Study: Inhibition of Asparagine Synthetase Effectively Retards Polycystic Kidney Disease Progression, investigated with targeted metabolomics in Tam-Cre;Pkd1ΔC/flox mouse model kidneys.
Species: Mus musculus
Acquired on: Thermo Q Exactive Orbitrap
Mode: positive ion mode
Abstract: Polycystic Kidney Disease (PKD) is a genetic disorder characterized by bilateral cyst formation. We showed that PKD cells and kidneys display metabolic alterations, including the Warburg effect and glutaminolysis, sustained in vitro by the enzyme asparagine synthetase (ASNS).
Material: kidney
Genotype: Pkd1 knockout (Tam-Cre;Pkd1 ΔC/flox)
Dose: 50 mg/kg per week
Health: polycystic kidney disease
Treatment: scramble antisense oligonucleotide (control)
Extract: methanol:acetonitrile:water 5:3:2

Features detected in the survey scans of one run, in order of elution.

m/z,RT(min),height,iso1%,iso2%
281.295,2.23,2.0e5,-,-
615.957,2.23,1.1e5,-,-
135.079,2.23,1.0e5,-,-
496.384,2.23,7.1e4,-,-
540.411,2.23,6.6e4,-,-
100.086,2.23,1.3e5,-,-
544.406,2.23,8.1e4,-,-
500.380,2.23,8.0e4,-,-
401.360,2.24,7.9e4,-,-
452.358,2.24,6.8e4,-,-
615.455,2.24,2.0e5,-,-
456.353,2.24,1.4e5,-,-
408.332,2.24,8.7e4,-,-
617.933,2.24,8.6e4,-,-
86.097,2.24,5.9e4,-,-
219.095,2.25,8.8e5,9,-
98.071,2.25,2.4e5,-,-
212.616,2.25,2.2e5,-,-
310.235,2.25,2.2e5,-,-
209.154,2.25,1.4e5,-,-
140.118,2.25,1.4e5,-,-
100.086,2.25,1.3e5,-,-
412.327,2.25,1.1e5,-,-
307.248,2.25,9.6e4,-,-
139.098,2.25,8.1e4,-,-
188.093,2.25,7.8e4,-,-
422.324,2.25,7.6e4,-,-
799.677,2.25,7.1e4,-,-
141.066,2.25,6.9e4,-,-
169.089,2.25,6.7e4,-,-
620.392,2.25,5.9e4,-,-
329.230,2.25,9.1e4,-,-
368.301,2.25,8.6e4,-,-
90.008,2.25,7.4e4,-,-
307.188,2.25,6.7e4,-,-
154.134,2.25,6.6e4,-,-
476.373,2.25,3.9e5,35,-
402.358,2.25,2.0e5,30,-
674.505,2.25,8.5e4,-,-
176.093,2.25,7.3e4,-,-
